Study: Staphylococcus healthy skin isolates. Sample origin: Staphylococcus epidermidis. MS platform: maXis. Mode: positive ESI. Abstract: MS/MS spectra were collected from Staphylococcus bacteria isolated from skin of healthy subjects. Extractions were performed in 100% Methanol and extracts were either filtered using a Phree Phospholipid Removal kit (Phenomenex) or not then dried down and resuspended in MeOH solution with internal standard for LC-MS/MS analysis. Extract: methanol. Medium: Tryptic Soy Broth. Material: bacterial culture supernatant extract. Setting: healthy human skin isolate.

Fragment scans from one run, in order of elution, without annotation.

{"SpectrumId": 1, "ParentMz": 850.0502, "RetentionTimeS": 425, "mz_values": [249.896,327.968,359.927,363.140,366.967,490.660,523.948,543.977,563.931,581.990,584.956,588.749,602.628,620.942,640.788,675.954,676.014,747.062,748.468,765.986,804.984,807.941,807.994,808.960,809.008,830.118,847.953,850.056], "intensity_values": [0.213,0.190,0.179,0.171,0.179,0.205,0.228,0.194,0.221,0.270,0.129,0.213,0.133,0.145,0.171,0.148,0.133,0.160,0.137,0.182,0.156,0.190,1.000,0.335,0.221,0.156,0.213,0.262]}

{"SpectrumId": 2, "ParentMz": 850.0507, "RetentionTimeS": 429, "mz_values": [151.100,180.885,183.058,228.917,248.927,276.982,294.123,322.005,324.747,360.929,391.864,411.951,441.993,451.958,523.954,531.996,563.970,635.945,651.014,655.985,675.942,686.058,735.426,765.947,807.883,808.004,808.434,808.992], "intensity_values": [0.126,0.075,0.106,0.123,0.123,0.099,0.118,0.099,0.111,0.164,0.104,0.048,0.106,0.123,0.085,0.094,0.126,0.121,0.087,0.150,0.099,0.092,0.077,0.089,0.234,1.000,0.075,0.184]}

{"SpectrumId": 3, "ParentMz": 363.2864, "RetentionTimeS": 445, "mz_values": [197.084,235.999,246.076,321.089,345.007,360.114,363.284], "intensity_values": [0.095,0.135,0.079,0.030,0.065,0.063,1.000]}

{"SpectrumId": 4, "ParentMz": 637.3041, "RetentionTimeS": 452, "mz_values": [164.022,193.076,210.883,210.996,227.040,239.042,258.983,261.151,335.265,337.024,339.097,393.074,394.092,449.111,449.269,469.057,469.109,516.263,525.100,525.179,526.172,547.241,581.181,581.230,582.229,605.216,634.377,637.302], "intensity_values": [0.120,0.105,0.100,0.096,0.120,0.115,0.122,0.127,0.093,0.409,0.100,0.194,0.112,0.089,0.084,0.089,0.117,0.096,0.136,0.187,0.103,0.098,0.103,0.423,0.108,0.127,0.110,1.000]}

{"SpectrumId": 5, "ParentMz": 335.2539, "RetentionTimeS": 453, "mz_values": [83.086,192.033,235.094,244.106,277.202,306.127,333.277,335.257], "intensity_values": [0.155,0.189,0.186,0.110,0.144,0.148,0.557,1.000]}

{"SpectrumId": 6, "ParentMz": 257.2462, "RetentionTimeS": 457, "mz_values": [85.103,97.099,107.088,111.085,125.093,144.105,149.114,164.938,173.134,188.038,191.993,197.124,200.862,209.187,213.131,216.121,257.243], "intensity_values": [0.105,0.125,0.087,0.119,0.091,0.087,0.111,0.103,0.097,0.058,0.103,0.079,0.073,0.058,0.032,0.073,1.000]}

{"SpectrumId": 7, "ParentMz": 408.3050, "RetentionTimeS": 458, "mz_values": [108.035,150.090,164.103,174.100,178.103,180.102,191.120,206.125,206.156,220.165,221.170,235.980,236.162,237.163,248.163,250.132,250.173,251.180,253.161,266.098,266.170,267.151,294.170,406.280], "intensity_values": [0.219,0.078,0.137,0.289,0.180,0.195,0.098,0.254,0.672,0.231,0.543,0.191,0.993,0.321,0.281,0.145,1.000,0.367,0.148,0.168,0.293,0.148,0.211,0.332]}

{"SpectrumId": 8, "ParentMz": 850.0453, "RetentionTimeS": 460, "mz_values": [225.926,233.094,256.115,301.195,313.217,331.203,339.947,348.969,359.956,369.352,431.943,439.994,543.959,551.424,551.458,552.430,627.104,675.979,695.931,696.980,732.890,807.549,807.992,808.985,809.052,810.669,835.160,850.046], "intensity_values": [0.080,0.076,0.091,0.083,0.082,0.107,0.077,0.102,0.091,0.104,0.142,0.082,0.104,0.098,0.098,0.070,0.074,0.255,0.101,0.076,0.085,0.082,1.000,0.147,0.089,0.093,0.089,0.326]}

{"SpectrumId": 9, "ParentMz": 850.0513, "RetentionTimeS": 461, "mz_values": [114.896,196.108,198.868,234.901,246.915,247.937,254.829,267.945,299.931,300.356,329.166,334.225,359.946,386.944,421.975,429.933,458.280,583.945,653.061,675.921,693.981,753.985,761.446,807.010,808.005,808.954,810.013,850.047], "intensity_values": [0.158,0.109,0.132,0.141,0.069,0.124,0.101,0.124,0.144,0.075,0.092,0.129,0.118,0.164,0.103,0.126,0.101,0.109,0.118,0.247,0.072,0.078,0.109,0.083,1.000,0.227,0.078,0.558]}

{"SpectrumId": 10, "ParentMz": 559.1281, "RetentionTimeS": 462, "mz_values": [141.071,173.000,224.052,225.042,225.067,227.043,234.155,270.983,283.010,299.067,301.052,301.211,324.757,353.257,356.077,357.035,357.067,357.975,358.099,363.286,371.085,372.104,373.090,374.091,376.092,543.452,557.357,559.132], "intensity_values": [0.079,0.074,0.109,0.074,0.180,0.095,0.106,0.095,0.079,0.116,0.064,0.144,0.066,0.074,0.083,0.066,0.103,0.069,0.072,0.087,0.067,0.106,0.135,0.096,0.111,0.109,0.074,1.000]}

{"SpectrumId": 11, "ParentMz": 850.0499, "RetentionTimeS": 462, "mz_values": [164.073,164.950,186.917,236.954,246.917,299.926,320.905,360.912,372.969,378.240,391.960,421.989,437.959,451.947,461.298,523.009,541.970,543.941,564.994,583.935,585.167,592.526,675.992,755.363,755.472,808.005,809.014,850.054], "intensity_values": [0.252,0.124,0.092,0.177,0.160,0.206,0.192,0.138,0.103,0.131,0.142,0.135,0.234,0.209,0.163,0.167,0.206,0.170,0.128,0.145,0.117,0.174,0.447,0.124,0.096,1.000,0.209,0.365]}

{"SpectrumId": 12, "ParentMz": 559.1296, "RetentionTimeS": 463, "mz_values": [117.089,164.929,198.125,223.045,223.094,227.035,259.994,268.980,283.026,291.229,301.059,302.214,357.060,358.031,371.058,372.099,373.044,373.069,373.097,390.990,398.188,427.751,440.917,447.107,460.826,479.363,557.304,559.133], "intensity_values": [0.172,0.260,0.156,0.055,0.143,0.231,0.122,0.252,0.219,0.332,0.134,0.198,0.403,0.122,0.134,0.156,0.130,0.118,0.273,0.134,0.235,0.168,0.198,0.164,0.193,0.219,0.248,1.000]}

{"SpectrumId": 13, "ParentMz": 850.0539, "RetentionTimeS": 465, "mz_values": [234.936,245.945,254.820,264.143,296.936,317.951,319.233,339.923,370.980,431.946,452.944,472.976,489.246,491.186,563.968,583.972,584.183,655.691,658.959,659.370,675.986,805.511,807.888,808.002,808.976,809.185,809.947,850.050], "intensity_values": [0.179,0.416,0.099,0.150,0.175,0.146,0.153,0.135,0.179,0.091,0.091,0.120,0.153,0.201,0.128,0.124,0.179,0.128,0.124,0.095,0.365,0.212,0.204,1.000,0.186,0.088,0.088,0.595]}

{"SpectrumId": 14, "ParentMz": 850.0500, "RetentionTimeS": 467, "mz_values": [227.922,228.971,299.927,336.913,342.923,344.191,347.796,357.954,359.927,404.911,451.898,451.948,452.955,471.958,552.406,576.749,583.951,608.925,635.488,675.964,676.965,677.964,693.983,807.995,809.018,809.996,810.092,850.057], "intensity_values": [0.097,0.211,0.111,0.076,0.167,0.129,0.062,0.188,0.103,0.085,0.109,0.123,0.079,0.109,0.114,0.076,0.091,0.076,0.164,0.079,0.047,0.076,0.079,1.000,0.073,0.056,0.073,0.372]}

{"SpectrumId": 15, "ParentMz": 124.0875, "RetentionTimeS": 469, "mz_values": [107.065,124.086], "intensity_values": [0.110,1.000]}

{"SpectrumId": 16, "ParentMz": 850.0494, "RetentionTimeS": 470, "mz_values": [162.963,218.888,226.911,228.903,245.934,246.907,246.932,248.912,288.016,300.902,359.303,378.257,392.060,411.948,411.989,431.904,441.921,495.186,523.878,523.935,543.954,563.945,655.965,675.964,676.025,677.991,807.898,808.004], "intensity_values": [0.160,0.134,0.147,0.108,0.118,0.127,0.150,0.137,0.150,0.170,0.167,0.157,0.163,0.150,0.108,0.131,0.141,0.134,0.163,0.163,0.311,0.274,0.232,0.255,0.111,0.127,0.111,1.000]}

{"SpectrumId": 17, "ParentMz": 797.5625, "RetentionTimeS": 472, "mz_values": [80.947,82.942,100.079,266.131,293.124,323.224,381.297,384.996,385.282,437.193,438.029,438.167,438.208,439.166,439.252,440.256,441.170,441.256,441.306,441.715,441.753,441.804,444.460,482.318,486.253,753.814,794.550], "intensity_values": [0.178,0.249,0.174,0.089,0.143,0.110,0.251,0.096,0.113,0.394,0.028,0.082,0.178,0.164,1.000,0.413,0.059,0.472,0.185,0.049,0.077,0.054,0.040,0.117,0.035,0.077,0.063]}

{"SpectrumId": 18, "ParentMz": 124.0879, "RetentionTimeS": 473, "mz_values": [107.063,124.088], "intensity_values": [0.072,1.000]}

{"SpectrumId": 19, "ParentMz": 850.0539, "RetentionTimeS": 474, "mz_values": [154.994,245.939,283.835,299.927,318.906,320.928,381.293,430.674,432.656,440.980,442.002,450.274,488.044,494.181,655.988,675.998,676.969,677.997,765.965,805.541,807.785,807.874,807.999,808.049,809.003,811.372,814.252,850.056], "intensity_values": [0.181,0.181,0.051,0.141,0.134,0.112,0.173,0.126,0.235,0.224,0.097,0.043,0.126,0.263,0.083,0.191,0.195,0.105,0.159,0.137,0.116,0.126,1.000,0.397,0.430,0.159,0.079,0.350]}

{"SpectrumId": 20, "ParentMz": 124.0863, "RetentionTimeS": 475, "mz_values": [105.953,124.087], "intensity_values": [0.035,1.000]}

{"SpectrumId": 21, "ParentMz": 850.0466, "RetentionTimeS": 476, "mz_values": [226.989,232.928,254.824,360.891,372.694,451.950,458.664,489.187,493.405,518.931,541.976,543.944,552.013,578.247,597.475,633.719,648.986,652.557,655.976,675.986,695.937,779.103,806.503,807.805,807.943,808.006,809.042,850.042], "intensity_values": [0.292,0.253,0.111,0.162,0.146,0.138,0.055,0.166,0.170,0.107,0.099,0.142,0.146,0.142,0.158,0.130,0.202,0.107,0.107,0.249,0.368,0.111,0.119,0.166,0.289,0.988,0.182,1.000]}

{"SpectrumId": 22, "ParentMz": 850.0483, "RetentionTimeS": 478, "mz_values": [196.864,197.096,248.905,298.920,319.821,319.936,323.935,332.934,412.885,416.901,471.958,483.988,503.183,507.412,543.917,543.966,563.965,590.819,609.665,653.099,655.973,726.463,772.505,807.810,807.911,807.994,808.979,850.052], "intensity_values": [0.230,0.194,0.252,0.158,0.158,0.225,0.392,0.171,0.117,0.144,0.113,0.144,0.131,0.257,0.149,0.131,0.234,0.122,0.131,0.135,0.171,0.167,0.095,0.126,0.252,1.000,0.158,0.419]}

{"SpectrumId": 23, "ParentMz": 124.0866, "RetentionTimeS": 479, "mz_values": [105.053,124.088], "intensity_values": [0.041,1.000]}

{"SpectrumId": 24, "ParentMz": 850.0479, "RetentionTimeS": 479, "mz_values": [203.138,207.114,236.955,245.942,328.891,348.960,464.155,495.310,520.395,535.382,541.957,544.943,600.612,639.129,644.026,655.938,675.969,693.984,699.676,753.858,807.474,807.705,807.913,807.994,809.014,809.988,847.439,850.058], "intensity_values": [0.301,0.178,0.292,0.173,0.155,0.187,0.128,0.201,0.155,0.192,0.164,0.160,0.178,0.242,0.178,0.224,0.370,0.183,0.137,0.132,0.178,0.160,0.183,1.000,0.237,0.279,0.151,0.219]}

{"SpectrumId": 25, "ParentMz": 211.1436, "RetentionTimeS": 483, "mz_values": [86.098,211.143], "intensity_values": [0.335,1.000]}

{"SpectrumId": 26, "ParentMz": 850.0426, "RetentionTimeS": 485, "mz_values": [166.060,239.038,244.925,256.845,257.929,299.935,300.814,328.968,364.886,406.751,417.717,435.333,460.987,510.857,523.949,543.969,563.950,564.928,642.227,656.008,675.975,676.973,693.987,808.014,808.687,808.850,809.008,850.053], "intensity_values": [0.092,0.094,0.098,0.120,0.087,0.096,0.107,0.074,0.111,0.096,0.076,0.107,0.107,0.114,0.079,0.094,0.129,0.090,0.103,0.096,0.264,0.127,0.100,1.000,0.090,0.140,0.190,0.445]}

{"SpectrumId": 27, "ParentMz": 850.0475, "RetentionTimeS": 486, "mz_values": [87.038,198.883,227.930,247.905,255.144,270.076,280.824,299.931,301.915,367.991,370.736,391.938,429.114,471.965,482.692,561.826,563.988,583.973,585.658,623.375,655.876,675.975,679.596,706.963,807.939,807.995,808.993,809.055], "intensity_values": [0.171,0.158,0.144,0.212,0.171,0.137,0.195,0.116,0.130,0.154,0.130,0.116,0.164,0.151,0.219,0.192,0.123,0.123,0.144,0.116,0.192,0.377,0.134,0.212,0.459,1.000,0.298,0.253]}

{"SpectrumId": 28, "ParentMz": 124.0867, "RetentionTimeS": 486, "mz_values": [123.095,123.116,123.957,124.088], "intensity_values": [0.183,0.064,0.062,1.000]}

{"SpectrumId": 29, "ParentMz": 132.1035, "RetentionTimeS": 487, "mz_values": [86.096,103.034,121.964,132.101], "intensity_values": [0.438,0.142,0.146,1.000]}

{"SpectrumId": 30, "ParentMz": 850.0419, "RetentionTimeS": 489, "mz_values": [87.045,190.898,225.932,227.933,239.127,247.929,253.988,285.841,320.934,328.976,370.978,381.300,383.136,412.974,431.943,496.727,655.954,675.955,675.982,676.949,790.989,806.559,807.875,808.010,808.119,808.918,809.001,847.386], "intensity_values": [0.167,0.113,0.162,0.105,0.089,0.116,0.092,0.137,0.129,0.084,0.084,0.084,0.170,0.100,0.081,0.092,0.070,0.094,0.151,0.151,0.076,0.100,0.105,1.000,0.084,0.081,0.380,0.116]}

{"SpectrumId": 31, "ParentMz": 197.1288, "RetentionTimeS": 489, "mz_values": [80.950,91.051,98.064,123.049,197.125], "intensity_values": [0.112,0.118,0.150,0.098,1.000]}

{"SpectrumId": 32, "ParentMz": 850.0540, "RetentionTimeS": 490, "mz_values": [227.921,259.092,259.127,295.079,319.934,320.924,344.937,355.953,359.942,379.171,424.916,449.951,458.959,502.245,543.975,627.994,634.825,675.985,695.960,748.928,807.891,808.003,809.018,809.817,809.947,811.998,847.267,850.050], "intensity_values": [0.242,0.107,0.089,0.100,0.235,0.126,0.096,0.086,0.077,0.084,0.103,0.079,0.089,0.110,0.072,0.086,0.075,0.198,0.084,0.082,0.145,1.000,0.214,0.093,0.161,0.070,0.079,0.331]}

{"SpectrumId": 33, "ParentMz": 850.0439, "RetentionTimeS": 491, "mz_values": [178.073,232.935,238.973,256.814,299.929,300.912,301.931,313.170,340.921,431.951,437.165,452.949,491.307,519.716,543.913,583.989,593.997,656.086,666.532,675.951,678.898,807.723,808.003,808.712,808.995,809.989,846.567,850.042], "intensity_values": [0.115,0.124,0.147,0.204,0.101,0.106,0.144,0.138,0.101,0.103,0.098,0.164,0.126,0.098,0.112,0.103,0.147,0.155,0.109,0.109,0.106,0.109,1.000,0.132,0.425,0.138,0.098,0.281]}

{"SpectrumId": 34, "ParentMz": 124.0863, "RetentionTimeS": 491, "mz_values": [123.042,123.089,124.034,124.087,124.165], "intensity_values": [0.036,0.104,0.021,1.000,0.019]}

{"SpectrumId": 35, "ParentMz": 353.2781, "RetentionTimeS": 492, "mz_values": [143.090,165.124,172.058,212.221,258.857,309.230,331.298,337.169,349.214,351.095,351.155,351.188,351.207], "intensity_values": [0.634,0.720,0.915,0.390,0.317,0.647,0.695,0.427,0.146,1.000,0.634,0.293,0.525]}

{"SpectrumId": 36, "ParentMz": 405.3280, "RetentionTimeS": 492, "mz_values": [366.739,405.333], "intensity_values": [0.032,1.000]}

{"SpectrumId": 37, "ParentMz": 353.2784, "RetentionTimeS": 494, "mz_values": [149.140,217.080,273.121,285.012,296.256,313.285,331.299,351.127,351.253,351.287], "intensity_values": [0.522,0.467,0.500,0.345,0.800,1.000,0.989,0.433,0.544,0.233]}

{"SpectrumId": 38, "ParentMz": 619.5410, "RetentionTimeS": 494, "mz_values": [225.069,226.976,245.934,267.944,269.979,274.921,277.161,287.954,290.926,290.990,311.942,316.178,319.023,329.960,331.234,332.936,333.281,333.958,334.940,350.930,391.971,499.919,539.935,539.999,557.571,608.216,617.488,619.542], "intensity_values": [0.077,0.103,0.160,0.070,0.093,0.072,0.085,0.069,0.085,0.085,0.159,0.080,0.077,0.131,0.069,0.087,0.119,0.070,0.087,0.072,0.122,0.069,0.083,0.284,0.080,0.080,0.101,1.000]}

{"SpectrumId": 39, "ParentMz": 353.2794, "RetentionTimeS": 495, "mz_values": [97.092,121.070,182.045,183.027,205.125,222.057,252.138,288.867,293.175,295.195,313.154,313.822,325.089,327.340,331.299,351.261], "intensity_values": [0.690,0.571,0.524,0.416,0.464,0.571,0.726,0.428,0.786,0.940,0.309,0.357,0.416,0.619,1.000,0.988]}

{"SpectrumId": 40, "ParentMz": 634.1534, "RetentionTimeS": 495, "mz_values": [175.106,225.048,242.829,265.016,286.988,320.183,329.241,371.086,373.094,374.098,375.090,377.073,383.250,391.092,405.115,422.124,426.732,447.090,537.008,591.284,591.331,634.150], "intensity_values": [0.188,0.113,0.087,0.089,0.078,0.120,0.151,0.064,0.165,0.169,0.087,0.094,0.127,0.113,0.068,0.106,0.035,0.089,0.127,0.104,0.113,1.000]}

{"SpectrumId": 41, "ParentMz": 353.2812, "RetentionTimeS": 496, "mz_values": [117.075,118.063,123.095,184.067,223.094,230.146,238.111,293.137,313.297,331.264,331.302,332.315,349.276,350.312,351.133,351.190,353.277], "intensity_values": [0.195,0.184,0.037,0.088,0.075,0.083,0.168,0.043,0.163,0.120,0.363,0.075,0.083,0.123,0.275,0.123,1.000]}

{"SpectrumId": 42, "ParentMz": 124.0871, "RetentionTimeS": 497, "mz_values": [106.959,124.088], "intensity_values": [0.024,1.000]}

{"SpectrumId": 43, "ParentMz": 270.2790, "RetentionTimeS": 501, "mz_values": [159.097,186.178,209.146,241.066], "intensity_values": [0.889,0.746,1.000,0.937]}

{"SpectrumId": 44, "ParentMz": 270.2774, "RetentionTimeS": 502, "mz_values": [83.087,172.175,190.003,210.988,211.143,228.040,232.942,270.275], "intensity_values": [0.058,0.072,0.058,0.057,0.174,0.039,0.038,1.000]}

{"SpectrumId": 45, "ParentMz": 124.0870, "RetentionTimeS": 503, "mz_values": [123.094,123.148,123.959,124.038,124.060,124.087], "intensity_values": [0.028,0.022,0.031,0.045,0.218,1.000]}

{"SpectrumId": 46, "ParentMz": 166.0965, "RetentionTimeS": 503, "mz_values": [107.049,107.967,120.088,124.085,126.047,166.095], "intensity_values": [0.091,0.084,0.103,0.165,0.047,1.000]}

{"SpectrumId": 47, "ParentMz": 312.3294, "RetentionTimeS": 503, "mz_values": [85.098,142.912,253.146,268.260,270.276,272.978,273.099,312.326], "intensity_values": [0.147,0.074,0.104,0.074,0.119,0.076,0.073,1.000]}

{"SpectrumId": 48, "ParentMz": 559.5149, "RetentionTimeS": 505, "mz_values": [117.092,198.858,214.124,223.090,231.095,299.992,362.040,363.230,418.690,470.834,520.465,557.593], "intensity_values": [0.509,0.848,0.729,0.796,1.000,0.848,0.526,0.865,0.271,0.830,0.848,0.339]}

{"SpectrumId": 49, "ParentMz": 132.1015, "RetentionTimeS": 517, "mz_values": [86.096,132.103], "intensity_values": [0.261,1.000]}

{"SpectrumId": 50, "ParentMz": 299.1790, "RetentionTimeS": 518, "mz_values": [167.107,198.143,198.951,299.179], "intensity_values": [0.513,0.688,0.337,1.000]}

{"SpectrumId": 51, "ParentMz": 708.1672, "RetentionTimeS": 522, "mz_values": [87.041,150.923,210.026,234.940,265.014,270.975,298.092,317.002,355.063,356.030,356.071,357.063,358.065,359.001,359.038,360.031,361.029,371.116,373.104,374.096,375.107,399.048,430.076,431.090,447.119,449.119,506.384,708.163], "intensity_values": [0.151,0.090,0.100,0.134,0.083,0.085,0.079,0.098,0.092,0.105,0.077,0.205,0.196,0.100,0.162,0.079,0.134,0.171,0.098,0.205,0.134,0.134,0.094,0.132,0.087,0.126,0.081,1.000]}
